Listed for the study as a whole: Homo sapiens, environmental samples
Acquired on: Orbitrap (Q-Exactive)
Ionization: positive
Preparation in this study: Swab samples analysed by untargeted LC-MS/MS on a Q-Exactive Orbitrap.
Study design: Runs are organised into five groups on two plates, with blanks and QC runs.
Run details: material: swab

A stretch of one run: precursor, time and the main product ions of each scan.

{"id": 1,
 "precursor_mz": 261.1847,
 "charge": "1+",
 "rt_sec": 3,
 "peak_list": [[77.0230,2],[116.0544,2],[149.0234,19],[154.9869,2],[163.1137,3],[205.1254,9],[211.0759,2],[239.8880,2],[261.1847,100]]}

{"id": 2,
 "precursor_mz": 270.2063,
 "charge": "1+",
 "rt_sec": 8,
 "peak_list": [[81.0709,6],[83.0867,7],[85.1025,8],[88.0402,8],[90.0554,100],[95.0866,11],[97.1029,5],[109.1024,9],[194.1915,13],[212.2040,44],[213.2066,5]]}

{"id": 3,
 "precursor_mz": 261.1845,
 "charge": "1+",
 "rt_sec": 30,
 "peak_list": [[83.0502,3],[86.0976,12],[88.9702,3],[97.0661,3],[100.1132,4],[102.0560,3],[113.0358,3],[115.9286,3],[118.0865,26],[149.0245,16],[164.9857,6],[187.0073,5],[205.1241,4],[237.9124,3],[244.0964,4],[261.1845,100]]}

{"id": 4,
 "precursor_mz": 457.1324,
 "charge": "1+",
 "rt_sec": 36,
 "peak_list": [[92.8954,1],[120.0821,9],[121.0033,1],[140.0682,48],[141.0727,2],[166.0883,7],[228.1240,10],[253.0687,2],[393.0624,2],[457.1310,100]]}

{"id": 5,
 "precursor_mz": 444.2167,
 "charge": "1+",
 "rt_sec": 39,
 "peak_list": [[140.0703,12],[179.0687,3],[228.1003,6],[228.1205,100],[229.1277,11],[239.0932,27],[241.1050,19],[359.0312,3],[414.7222,2]]}

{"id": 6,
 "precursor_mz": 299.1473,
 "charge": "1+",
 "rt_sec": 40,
 "peak_list": [[85.0296,2],[87.0456,2],[89.0606,3],[99.0453,3],[139.0400,2],[151.0403,2],[169.0509,4],[181.0513,3],[201.0464,3],[230.0489,4],[234.1151,3],[247.0530,3],[259.0522,3],[260.0603,3],[273.0701,9],[277.0598,18],[278.0703,3],[299.1514,100]]}

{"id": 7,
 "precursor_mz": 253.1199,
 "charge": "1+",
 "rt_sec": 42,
 "peak_list": [[87.0451,4],[95.0865,3],[97.0651,11],[113.9651,5],[121.0398,27],[131.9759,4],[139.0520,10],[165.0910,7],[201.0234,3],[213.0235,5],[213.9259,9],[230.9957,9],[231.0349,6],[235.0746,6],[235.0858,4],[235.1077,100],[236.1112,17],[253.1193,99]]}

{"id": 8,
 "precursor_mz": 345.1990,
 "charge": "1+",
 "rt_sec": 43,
 "peak_list": [[86.0977,2],[102.0917,15],[123.1185,3],[134.1194,6],[140.0681,100],[141.0719,6],[172.1353,6]]}

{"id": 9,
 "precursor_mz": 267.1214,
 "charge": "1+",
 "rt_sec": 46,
 "peak_list": [[81.0711,16],[85.0298,16],[86.0612,18],[95.0503,19],[95.0869,33],[122.0726,16],[123.0815,26],[136.0635,39],[167.0724,48],[203.0031,33],[209.0817,100],[216.8944,59],[234.9041,17],[244.8864,78],[245.0135,31],[249.0904,35],[250.1465,15],[251.0903,14]]}

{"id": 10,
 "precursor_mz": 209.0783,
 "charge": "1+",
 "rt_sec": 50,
 "peak_list": [[87.0453,7],[107.0870,6],[109.0663,7],[121.0665,7],[123.0455,6],[135.0821,7],[149.0615,18],[151.0776,8],[167.0702,100],[181.0520,9],[187.0303,16],[191.0822,18],[192.1053,7],[193.0880,7],[200.9218,8],[203.9383,23],[205.0385,12],[209.0818,85]]}

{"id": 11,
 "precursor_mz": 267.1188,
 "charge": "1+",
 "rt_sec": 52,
 "peak_list": [[81.0710,16],[86.0611,18],[110.0726,15],[136.0632,22],[167.0716,16],[183.0005,19],[183.0131,77],[203.0258,52],[209.0817,94],[209.1197,16],[216.8922,32],[221.0348,20],[227.0047,23],[234.9048,20],[244.8900,100],[245.0137,18],[249.0892,23],[251.0919,23]]}

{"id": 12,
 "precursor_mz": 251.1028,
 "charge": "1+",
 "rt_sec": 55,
 "peak_list": [[81.0712,3],[95.0503,5],[97.0661,3],[107.0871,16],[109.0661,3],[120.0810,18],[121.0415,11],[125.0977,21],[166.0884,27],[183.0159,10],[183.1008,6],[184.0159,3],[200.9214,4],[207.1157,4],[228.9164,5],[235.1078,37],[246.9960,4],[251.1015,100]]}

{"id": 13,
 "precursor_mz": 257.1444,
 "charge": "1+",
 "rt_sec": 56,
 "peak_list": [[81.0710,3],[84.0823,4],[89.0603,8],[99.0456,3],[107.0867,2],[121.0660,3],[123.1187,9],[125.0978,3],[133.0878,5],[140.0702,100],[141.0739,6],[143.1084,3],[231.0851,5],[239.1528,5],[257.1416,30]]}

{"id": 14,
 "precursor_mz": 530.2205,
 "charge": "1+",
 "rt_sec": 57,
 "peak_list": [[137.0615,8],[140.0682,100],[141.0730,7],[167.0713,4],[265.0080,2],[371.0846,29],[389.1013,12]]}

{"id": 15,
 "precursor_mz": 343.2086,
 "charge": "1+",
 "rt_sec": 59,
 "peak_list": [[97.0294,2],[105.0350,6],[125.0976,6],[134.1192,5],[140.0681,20],[143.1081,3],[163.0773,7],[181.0520,23],[183.0991,100],[184.1053,9],[203.0258,7],[215.0389,5],[221.0352,3],[265.0091,6],[327.1196,2]]}

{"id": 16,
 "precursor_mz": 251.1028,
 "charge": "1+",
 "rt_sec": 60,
 "peak_list": [[95.0867,4],[97.0659,4],[107.0870,29],[109.0658,5],[116.9673,4],[120.0826,10],[121.0408,8],[125.0978,40],[152.0328,5],[166.0886,12],[183.0157,12],[183.0993,17],[211.0113,11],[218.9313,5],[228.9150,4],[235.1083,40],[246.9945,40],[251.1019,100]]}

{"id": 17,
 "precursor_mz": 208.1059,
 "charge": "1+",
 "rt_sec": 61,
 "peak_list": [[97.0299,9],[107.0871,13],[109.0651,13],[118.0479,8],[121.1028,8],[136.0755,9],[149.0617,13],[149.0983,10],[151.0754,13],[177.0567,9],[181.0521,14],[184.9693,21],[185.9303,10],[187.0308,12],[190.0791,9],[203.9385,20],[205.0379,13],[208.1063,100]]}

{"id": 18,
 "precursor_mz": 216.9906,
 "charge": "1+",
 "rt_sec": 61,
 "peak_list": [[84.9611,14],[85.0296,4],[85.0660,3],[95.0505,11],[99.0455,3],[111.0817,5],[155.0721,3],[157.0272,4],[158.1191,4],[172.1355,12],[183.1038,4],[189.0439,17],[193.9501,10],[194.9435,84],[195.9459,4],[207.0569,12],[212.9572,10],[216.9904,100]]}

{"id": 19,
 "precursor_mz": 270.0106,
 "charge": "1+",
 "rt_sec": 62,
 "peak_list": [[90.0563,3],[114.0930,3],[246.9947,32],[248.0011,3],[264.9787,6],[265.0051,100],[266.0082,8],[267.0083,4]]}

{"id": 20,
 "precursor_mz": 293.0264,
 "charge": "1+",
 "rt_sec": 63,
 "peak_list": [[181.0865,3],[246.9944,29],[248.0018,3],[265.0051,100],[266.0080,10],[267.0079,5],[270.0152,4],[270.9749,13],[272.0484,3],[283.0162,11],[288.0211,8]]}

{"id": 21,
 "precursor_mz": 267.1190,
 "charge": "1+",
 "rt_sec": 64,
 "peak_list": [[81.0709,8],[89.0611,6],[91.0553,7],[95.0865,13],[99.0454,9],[110.0724,6],[136.0633,6],[165.0010,8],[166.0887,18],[180.9973,17],[207.0992,58],[209.0810,9],[216.8931,9],[244.8857,28],[249.0902,17],[254.9834,7],[262.9672,100],[263.9696,6]]}

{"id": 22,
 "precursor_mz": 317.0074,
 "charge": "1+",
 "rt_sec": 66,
 "peak_list": [[123.9655,3],[159.0665,3],[176.0932,2],[188.0727,5],[207.0154,2],[216.1226,20],[217.1289,2],[252.9680,3],[265.0088,8],[269.9828,5],[270.9746,95],[271.9810,15],[272.0479,5],[272.9766,9],[292.9962,3],[293.9908,100],[294.9927,22],[295.9892,10]]}

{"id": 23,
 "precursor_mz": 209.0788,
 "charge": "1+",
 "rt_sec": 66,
 "peak_list": [[95.0508,15],[99.0456,20],[109.0664,27],[121.1029,17],[123.0820,22],[133.1029,20],[135.0821,14],[148.1140,30],[149.0618,31],[149.0978,16],[151.0773,28],[151.1133,15],[187.0307,20],[192.1048,17],[200.9219,17],[203.9386,38],[205.0383,34],[209.0818,100]]}

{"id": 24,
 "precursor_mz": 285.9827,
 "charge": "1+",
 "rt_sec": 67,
 "peak_list": [[130.0988,7],[165.0016,8],[179.9882,7],[180.9967,11],[182.1539,22],[184.1720,12],[216.9941,12],[228.1626,4],[246.9987,27],[261.9630,8],[262.9668,54],[265.0052,81],[267.9763,9],[270.0154,8],[279.9703,17],[280.9772,32],[281.0063,5],[285.9827,100]]}

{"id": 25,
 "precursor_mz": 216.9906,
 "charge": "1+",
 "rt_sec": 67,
 "peak_list": [[83.0501,3],[84.9604,11],[95.0503,6],[97.0658,3],[109.0658,3],[123.0818,2],[135.0817,3],[153.0924,4],[155.0712,3],[157.0275,3],[172.9552,3],[183.1040,3],[193.9501,7],[194.9435,88],[195.9460,7],[198.0456,2],[212.9580,7],[216.9905,100]]}

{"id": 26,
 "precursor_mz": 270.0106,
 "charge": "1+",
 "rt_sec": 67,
 "peak_list": [[90.0563,3],[114.0916,6],[246.9944,28],[247.9989,4],[264.9657,3],[265.0050,100],[266.0082,11],[267.0074,3],[270.0138,2]]}

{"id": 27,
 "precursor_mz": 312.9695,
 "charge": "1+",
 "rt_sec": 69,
 "peak_list": [[90.9488,12],[91.0556,33],[114.0927,11],[136.9551,8],[149.0614,29],[151.0391,62],[181.8634,8],[182.0023,37],[195.9814,41],[210.0253,21],[213.9957,10],[265.0075,18],[266.0117,22],[267.0052,22],[289.9537,57],[292.0007,25],[307.9696,100],[308.9715,12]]}

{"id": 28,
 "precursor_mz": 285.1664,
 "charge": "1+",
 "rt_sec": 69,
 "peak_list": [[90.9488,2],[133.0872,2],[165.0012,2],[179.9886,3],[182.0042,2],[182.1571,4],[195.9837,3],[216.9903,11],[239.1526,4],[240.2349,3],[261.9633,9],[262.9669,15],[267.1603,3],[267.9771,4],[279.9698,16],[280.0168,3],[280.9772,8],[285.1665,100]]}

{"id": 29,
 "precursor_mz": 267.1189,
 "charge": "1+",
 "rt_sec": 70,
 "peak_list": [[81.0711,33],[95.0870,41],[99.0452,12],[109.0659,14],[123.0820,14],[165.0020,20],[166.0878,31],[180.9957,14],[207.1021,44],[209.0814,46],[216.8943,44],[241.0418,15],[244.8858,86],[245.0139,12],[245.8890,12],[249.1129,14],[251.1298,16],[262.9673,100]]}

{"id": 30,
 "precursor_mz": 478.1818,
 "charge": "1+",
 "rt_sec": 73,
 "peak_list": [[113.0723,9],[115.0882,3],[151.0397,9],[159.0763,97],[176.1029,100],[303.0914,22]]}

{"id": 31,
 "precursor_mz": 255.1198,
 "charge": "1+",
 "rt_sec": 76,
 "peak_list": [[81.0710,3],[84.9609,4],[89.0609,4],[95.0502,6],[99.0453,7],[109.0660,3],[111.0449,4],[111.0813,3],[123.0817,4],[140.0682,100],[193.0875,3],[200.9210,3],[213.9225,16],[223.0973,8],[231.9358,3],[232.9323,3],[239.1295,4],[255.1199,54]]}

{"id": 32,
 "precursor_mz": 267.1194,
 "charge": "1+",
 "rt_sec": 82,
 "peak_list": [[95.0501,7],[95.0866,11],[99.0452,10],[109.0657,8],[113.9646,7],[123.0449,9],[167.0716,7],[207.1022,24],[209.0607,10],[209.0816,32],[216.8939,23],[234.8821,6],[234.9039,10],[244.8854,44],[245.0105,100],[249.1145,7],[251.1268,8],[263.0244,9]]}

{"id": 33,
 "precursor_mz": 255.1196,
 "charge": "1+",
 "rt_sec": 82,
 "peak_list": [[81.0710,4],[95.0506,10],[95.0866,5],[99.0453,13],[107.0867,4],[109.0661,10],[111.0818,5],[121.0660,4],[123.0814,4],[140.0682,100],[181.0868,5],[194.0891,5],[195.1393,6],[213.9228,23],[223.0974,12],[237.1130,8],[239.1297,10],[255.1201,90]]}

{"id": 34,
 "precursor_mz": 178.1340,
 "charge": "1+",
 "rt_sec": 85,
 "peak_list": [[88.0229,1],[91.0547,4],[98.9854,1],[119.0494,13],[120.0541,1],[121.0661,1],[133.0662,1],[133.1026,1],[137.0608,1],[147.0441,2],[151.1127,1],[155.9746,1],[161.0616,1],[172.9547,1],[174.9849,4],[178.1362,100]]}

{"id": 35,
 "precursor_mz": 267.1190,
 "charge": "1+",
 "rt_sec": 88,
 "peak_list": [[81.0711,9],[86.0612,8],[99.0454,19],[109.0659,10],[109.1022,8],[113.9643,7],[121.0660,10],[123.0817,7],[159.0117,7],[181.9686,10],[207.1021,24],[209.0811,31],[216.8937,19],[225.1125,7],[234.9042,7],[244.8862,37],[245.0106,100],[263.0232,10]]}

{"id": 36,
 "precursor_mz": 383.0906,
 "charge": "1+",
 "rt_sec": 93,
 "peak_list": [[128.1066,6],[140.0681,100],[168.1816,6],[220.0737,9],[221.0810,9],[234.1261,16],[252.1339,59]]}

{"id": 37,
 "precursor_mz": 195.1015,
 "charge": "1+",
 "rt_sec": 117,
 "peak_list": [[89.0603,17],[93.0704,15],[95.0497,18],[107.0495,80],[107.0858,15],[109.0664,13],[125.0614,14],[135.0442,14],[135.0805,45],[137.0962,17],[143.0543,10],[149.0983,11],[151.0383,33],[152.0615,11],[163.0753,60],[167.0703,51],[179.0728,13],[195.1043,100]]}

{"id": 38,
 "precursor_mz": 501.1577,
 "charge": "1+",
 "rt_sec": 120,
 "peak_list": [[86.0976,2],[101.9010,1],[102.8517,1],[123.0452,1],[137.0617,4],[139.0407,1],[140.0682,12],[141.0733,1],[181.0524,1],[184.0755,1],[241.1427,2],[283.1558,2],[317.0854,2],[331.1199,1],[473.1503,1],[501.1575,100]]}

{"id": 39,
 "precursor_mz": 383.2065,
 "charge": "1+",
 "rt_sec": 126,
 "peak_list": [[85.0298,1],[99.0452,1],[109.0660,2],[121.0660,1],[140.0700,5],[181.0506,1],[183.1039,2],[265.1461,1],[267.1229,1],[307.1516,7],[325.1291,1],[325.1676,4],[365.1577,1],[365.1942,11],[366.2028,2],[367.1729,1],[367.2097,8],[383.2110,100]]}

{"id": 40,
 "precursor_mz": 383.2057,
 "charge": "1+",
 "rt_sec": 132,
 "peak_list": [[107.0507,2],[140.0681,7],[167.0702,3],[211.0947,3],[216.9790,4],[221.0258,5],[234.9896,20],[235.9960,2],[237.0210,8],[239.0372,10],[253.0037,2],[307.1519,6],[325.1615,5],[365.0685,2],[365.1938,8],[366.1974,3],[367.2101,6],[383.2050,100]]}

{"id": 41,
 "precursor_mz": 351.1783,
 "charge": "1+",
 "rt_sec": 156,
 "peak_list": [[81.0705,43],[85.0653,43],[93.0703,46],[95.0870,39],[97.0653,46],[99.0445,100],[107.0859,47],[109.0653,41],[111.0442,45],[123.0806,49],[123.1169,40],[125.0962,74],[133.1028,38],[250.1544,59],[293.1409,64],[293.1778,93],[333.1729,50],[335.1832,59]]}

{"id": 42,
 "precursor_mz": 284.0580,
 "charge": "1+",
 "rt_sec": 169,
 "peak_list": [[95.0496,3],[95.0860,3],[97.0652,4],[99.0445,9],[123.0805,3],[125.0600,3],[163.1118,4],[165.0909,4],[181.1225,3],[183.1017,3],[187.0052,7],[199.0963,3],[225.0205,7],[243.0309,8],[249.1846,3],[261.0418,100],[262.0447,15],[279.0524,7]]}

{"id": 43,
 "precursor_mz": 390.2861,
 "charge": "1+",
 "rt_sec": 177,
 "peak_list": [[85.0653,2],[95.0497,2],[99.0445,4],[107.0859,2],[109.0651,2],[125.0962,4],[127.0754,2],[149.0234,100],[150.0268,6],[163.1121,2],[167.0339,12],[209.1533,3],[291.1948,4],[309.2057,5],[327.2159,2]]}

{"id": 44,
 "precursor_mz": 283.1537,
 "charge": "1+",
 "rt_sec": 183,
 "peak_list": [[81.0705,25],[93.0703,21],[95.0496,34],[95.0859,29],[99.0445,78],[101.0601,39],[107.0859,23],[121.0287,27],[135.1170,21],[137.0961,36],[163.1118,37],[205.1222,46],[223.1326,71],[227.1278,22],[247.1326,58],[253.1058,56],[265.1430,100],[283.1573,83]]}

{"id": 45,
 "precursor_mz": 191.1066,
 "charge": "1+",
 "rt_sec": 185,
 "peak_list": [[93.0704,20],[105.0702,60],[107.0858,23],[109.0651,86],[119.0857,32],[131.0856,26],[133.0649,43],[133.1012,63],[135.0805,18],[139.9821,25],[145.1011,87],[147.1169,30],[161.0599,46],[163.1116,34],[167.9794,41],[173.0960,21],[173.1323,22],[191.1094,100]]}

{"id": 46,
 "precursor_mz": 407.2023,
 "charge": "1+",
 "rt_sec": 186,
 "peak_list": [[93.0703,4],[95.0870,4],[99.0444,5],[107.0871,4],[109.0664,4],[123.0806,4],[125.0961,6],[135.0823,4],[149.0967,4],[151.0756,3],[165.0931,3],[251.1249,8],[309.1679,3],[335.1882,5],[349.1615,4],[389.1931,8],[391.2088,4],[407.2018,100]]}

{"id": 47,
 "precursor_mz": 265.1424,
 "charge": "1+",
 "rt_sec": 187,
 "peak_list": [[93.0704,23],[95.0496,22],[99.0445,42],[105.0338,40],[107.0858,23],[109.0649,27],[121.0649,23],[121.1014,25],[123.0807,27],[145.1031,23],[151.0754,35],[152.0833,21],[161.0960,21],[205.1221,21],[209.1202,21],[249.1119,25],[249.1481,32],[265.1411,100]]}

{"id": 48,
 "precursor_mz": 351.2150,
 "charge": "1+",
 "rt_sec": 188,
 "peak_list": [[93.0705,68],[95.0860,64],[99.0444,100],[101.0601,50],[107.0860,74],[109.0651,92],[119.0860,50],[121.1029,50],[123.0821,53],[125.0978,67],[127.0754,63],[135.0807,60],[153.0910,56],[165.0932,54],[235.0942,97],[251.1254,83],[293.1774,87],[333.2103,88]]}

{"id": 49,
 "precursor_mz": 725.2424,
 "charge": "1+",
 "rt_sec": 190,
 "peak_list": [[79.0552,1],[81.0344,3],[83.0503,2],[89.0612,6],[93.0711,2],[95.0502,2],[133.0872,3],[137.0613,4],[151.0396,1],[167.0713,1],[177.0560,2],[181.0512,2],[184.0754,6],[365.0884,1],[383.1478,7],[384.1547,2],[684.1939,1],[725.2405,100]]}

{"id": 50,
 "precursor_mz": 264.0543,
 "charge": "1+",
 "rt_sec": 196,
 "peak_list": [[76.9973,9],[92.0266,3],[94.0237,38],[145.0646,5],[169.0416,2],[170.0448,7],[171.0383,100],[172.0417,18],[173.0443,2],[173.0594,13],[190.0623,3],[203.0700,2],[205.0858,10],[217.0858,8]]}

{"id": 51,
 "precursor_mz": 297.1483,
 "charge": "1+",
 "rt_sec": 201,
 "peak_list": [[95.0862,17],[99.0445,44],[107.0495,100],[109.0651,33],[111.0444,20],[111.0809,27],[119.0494,23],[120.0577,19],[121.0652,21],[125.0963,17],[129.0699,18],[133.0648,67],[135.0442,69],[137.0598,97],[144.0934,23],[225.0908,76],[227.1066,20],[279.1371,60]]}

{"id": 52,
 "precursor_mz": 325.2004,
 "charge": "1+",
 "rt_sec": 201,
 "peak_list": [[81.0704,41],[93.0703,59],[95.0859,48],[97.0652,51],[99.0445,91],[107.0859,65],[109.0650,59],[109.1016,42],[119.0855,46],[123.0806,68],[125.0962,61],[127.1120,56],[133.1012,51],[135.0804,54],[137.0596,56],[209.1566,46],[307.1897,42],[325.2039,100]]}

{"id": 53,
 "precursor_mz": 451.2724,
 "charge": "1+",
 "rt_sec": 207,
 "peak_list": [[93.0714,1],[95.0506,1],[99.0458,3],[107.0872,2],[109.0664,2],[123.0448,2],[125.0979,3],[137.0617,2],[165.0904,2],[167.0716,2],[191.1080,2],[251.1298,4],[309.1726,2],[335.1891,7],[336.1925,2],[393.2245,6],[433.2601,6],[451.2698,100]]}

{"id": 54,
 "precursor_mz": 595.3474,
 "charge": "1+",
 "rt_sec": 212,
 "peak_list": [[107.0871,5],[109.0659,4],[125.0977,5],[137.0614,5],[140.0700,4],[151.0766,4],[167.0727,20],[181.0499,10],[184.0734,19],[191.0729,7],[267.1609,4],[379.2158,5],[381.2300,5],[437.2589,5],[479.2670,8],[537.3046,7],[577.3442,5],[595.3458,100]]}

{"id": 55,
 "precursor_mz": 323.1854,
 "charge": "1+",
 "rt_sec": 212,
 "peak_list": [[81.0713,23],[86.0970,42],[91.0548,40],[93.0704,28],[95.0497,25],[95.0861,30],[99.0445,40],[107.0497,23],[107.0859,25],[109.0653,29],[109.1015,26],[123.0806,33],[125.0978,23],[135.0806,43],[137.0963,25],[149.0965,27],[305.1790,29],[323.1886,100]]}

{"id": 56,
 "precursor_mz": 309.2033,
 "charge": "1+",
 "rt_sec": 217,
 "peak_list": [[81.0704,45],[93.0704,50],[95.0861,50],[99.0445,79],[105.0703,53],[107.0495,81],[107.0859,48],[109.0651,50],[121.1014,44],[123.0806,58],[125.0963,60],[133.0648,85],[137.0597,100],[161.0596,61],[162.0675,95],[163.1116,49],[235.0751,77],[291.2001,79]]}

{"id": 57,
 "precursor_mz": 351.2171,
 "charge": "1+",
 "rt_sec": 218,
 "peak_list": [[81.0704,7],[93.0704,9],[95.0860,8],[99.0444,14],[101.0611,9],[107.0858,8],[121.1015,7],[125.0963,8],[135.0822,7],[149.0982,8],[177.0911,9],[183.1017,10],[195.1014,7],[209.1171,8],[293.1746,8],[315.1953,7],[333.2049,13],[351.2142,100]]}

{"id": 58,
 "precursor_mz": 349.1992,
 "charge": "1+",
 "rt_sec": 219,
 "peak_list": [[93.0704,3],[95.0861,5],[99.0444,7],[101.0601,5],[107.0859,5],[109.0665,3],[125.0963,6],[133.0646,3],[135.0807,4],[149.0963,5],[175.0730,7],[183.1016,6],[190.0962,4],[209.1203,4],[293.1741,5],[315.1956,4],[333.2052,8],[349.1985,100]]}

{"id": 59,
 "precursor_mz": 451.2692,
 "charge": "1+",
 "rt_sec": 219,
 "peak_list": [[99.0430,2],[107.0843,2],[125.0946,2],[137.0597,2],[151.0736,2],[165.0901,2],[251.1248,7],[309.1666,4],[335.1825,48],[336.1860,11],[349.1979,4],[377.1928,6],[378.1975,2],[393.2245,17],[394.2285,4],[433.2580,5],[434.2614,2],[451.2678,100]]}

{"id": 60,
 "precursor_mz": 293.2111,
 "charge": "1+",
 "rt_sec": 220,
 "peak_list": [[81.0705,89],[93.0704,68],[95.0861,78],[99.0445,71],[105.0702,51],[107.0859,100],[109.1015,51],[119.0859,51],[121.1014,62],[123.0806,72],[125.0963,61],[127.1135,49],[137.0961,50],[147.1168,52],[151.1138,55],[190.1877,68],[275.2050,86],[293.2155,72]]}

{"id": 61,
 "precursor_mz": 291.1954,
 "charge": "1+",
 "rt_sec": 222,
 "peak_list": [[81.0705,63],[93.0704,84],[95.0860,84],[99.0445,66],[105.0703,65],[107.0871,100],[109.0664,69],[109.1016,64],[119.0872,78],[123.0821,71],[125.0961,75],[133.1012,72],[135.0804,78],[145.1032,61],[149.0961,79],[163.1116,67],[273.1854,85],[275.2052,86]]}

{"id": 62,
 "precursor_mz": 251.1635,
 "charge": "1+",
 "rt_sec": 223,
 "peak_list": [[81.0705,40],[85.0653,30],[93.0704,57],[95.0871,34],[99.0445,31],[105.0714,27],[107.0858,41],[109.0651,35],[111.0820,28],[123.0806,39],[125.0965,35],[133.1012,60],[147.1168,25],[151.1139,37],[169.1221,27],[175.1144,25],[233.1535,37],[251.1628,100]]}

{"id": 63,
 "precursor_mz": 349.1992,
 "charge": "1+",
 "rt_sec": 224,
 "peak_list": [[93.0704,3],[95.0870,3],[99.0444,6],[107.0859,4],[109.0653,3],[123.0822,3],[125.0599,2],[125.0964,5],[135.0805,3],[149.0981,3],[167.1069,3],[183.1014,3],[209.1199,3],[251.1292,4],[293.1749,3],[315.1949,3],[333.2117,6],[349.1983,100]]}

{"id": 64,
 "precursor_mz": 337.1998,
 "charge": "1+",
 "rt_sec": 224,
 "peak_list": [[95.0861,6],[99.0448,5],[105.0340,9],[107.0860,6],[109.0664,4],[111.0808,5],[123.0804,5],[125.0965,7],[126.0532,8],[135.0806,5],[149.0962,5],[167.1074,5],[234.1830,8],[253.0167,8],[279.2408,10],[311.0574,12],[319.1947,5],[337.2044,100]]}

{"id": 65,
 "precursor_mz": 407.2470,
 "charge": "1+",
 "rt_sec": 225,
 "peak_list": [[81.0704,10],[85.0661,8],[93.0704,9],[95.0499,9],[95.0860,14],[97.0661,9],[99.0445,14],[107.0858,13],[109.0651,13],[109.1016,10],[111.0819,8],[119.0871,9],[123.0806,14],[125.0961,19],[135.0807,11],[149.0980,12],[153.0930,9],[407.2477,100]]}

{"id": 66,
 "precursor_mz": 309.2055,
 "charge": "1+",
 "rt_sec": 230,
 "peak_list": [[81.0705,36],[93.0703,33],[95.0860,43],[99.0445,54],[99.0809,48],[107.0859,58],[109.0651,34],[109.1014,39],[121.1014,36],[123.0806,51],[125.0963,60],[127.1120,33],[149.0960,37],[151.1117,44],[167.0704,42],[273.1891,34],[291.1949,69],[309.2090,100]]}

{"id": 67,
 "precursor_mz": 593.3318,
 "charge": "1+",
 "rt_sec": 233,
 "peak_list": [[79.0555,15],[89.0611,16],[91.0555,14],[99.0454,14],[105.0714,14],[111.0818,15],[125.0979,19],[151.0769,15],[165.0923,16],[167.0705,43],[233.1358,17],[278.1903,100],[279.1934,45],[335.1887,17],[379.2083,31],[477.2451,23],[479.2628,36],[537.3121,20]]}

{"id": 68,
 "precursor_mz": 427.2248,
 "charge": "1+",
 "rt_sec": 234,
 "peak_list": [[81.0705,62],[83.0497,59],[93.0703,60],[95.0498,43],[95.0861,50],[97.1017,41],[99.0455,96],[107.0860,71],[109.0663,63],[121.1014,45],[123.0441,61],[123.0821,56],[125.0963,100],[127.1134,43],[149.0961,41],[153.0910,46],[223.1331,54],[275.1321,45]]}

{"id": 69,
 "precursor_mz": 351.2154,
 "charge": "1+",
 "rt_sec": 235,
 "peak_list": [[81.0713,6],[93.0705,7],[95.0496,5],[95.0861,8],[99.0446,9],[105.0702,5],[107.0858,7],[109.0663,8],[119.0859,6],[121.1011,5],[123.0806,8],[125.0962,8],[137.0963,6],[149.0980,6],[165.0905,6],[209.1175,6],[333.2110,6],[351.2141,100]]}

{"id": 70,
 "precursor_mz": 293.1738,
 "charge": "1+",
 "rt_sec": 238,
 "peak_list": [[81.0705,33],[91.0557,35],[93.0704,35],[95.0860,41],[99.0445,41],[99.0810,34],[105.0702,36],[107.0860,34],[109.0664,25],[117.0715,25],[119.0872,26],[123.0807,36],[133.1013,30],[147.1167,31],[149.0962,29],[233.1331,48],[275.2050,31],[293.1777,100]]}

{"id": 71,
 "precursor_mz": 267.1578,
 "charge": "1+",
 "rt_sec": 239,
 "peak_list": [[81.0705,21],[93.0704,17],[95.0860,24],[99.0445,26],[99.0819,15],[107.0870,24],[109.0288,19],[109.0651,16],[111.0456,18],[119.0871,14],[121.1015,16],[123.0806,14],[133.1012,14],[149.0982,14],[209.1172,23],[231.1379,18],[249.1486,24],[267.1568,100]]}

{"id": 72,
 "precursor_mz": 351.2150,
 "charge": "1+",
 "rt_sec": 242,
 "peak_list": [[81.0705,52],[93.0705,52],[95.0860,100],[99.0445,69],[107.0859,76],[109.0653,47],[111.0808,40],[113.0963,55],[119.0858,54],[121.1029,48],[123.0806,57],[125.0978,65],[126.0544,57],[133.1016,43],[226.2205,40],[248.2034,84],[293.2564,75],[333.2106,52]]}

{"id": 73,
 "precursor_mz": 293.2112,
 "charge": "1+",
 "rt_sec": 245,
 "peak_list": [[81.0705,34],[93.0704,27],[95.0496,45],[95.0859,37],[99.0444,24],[99.0809,32],[107.0859,36],[119.0857,25],[121.1014,24],[123.0807,26],[133.1012,25],[149.0961,33],[151.1117,38],[163.1117,30],[209.1171,40],[275.2047,30],[277.2205,31],[293.2155,100]]}

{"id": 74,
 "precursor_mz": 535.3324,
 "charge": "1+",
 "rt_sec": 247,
 "peak_list": [[93.0704,4],[95.0866,4],[99.0445,4],[107.0860,5],[109.0658,4],[123.0816,4],[125.0962,6],[137.0596,4],[149.0960,4],[251.1265,4],[309.1661,5],[333.2079,4],[335.1865,7],[379.2101,4],[393.2271,5],[419.2428,7],[477.2825,6],[535.3285,100]]}
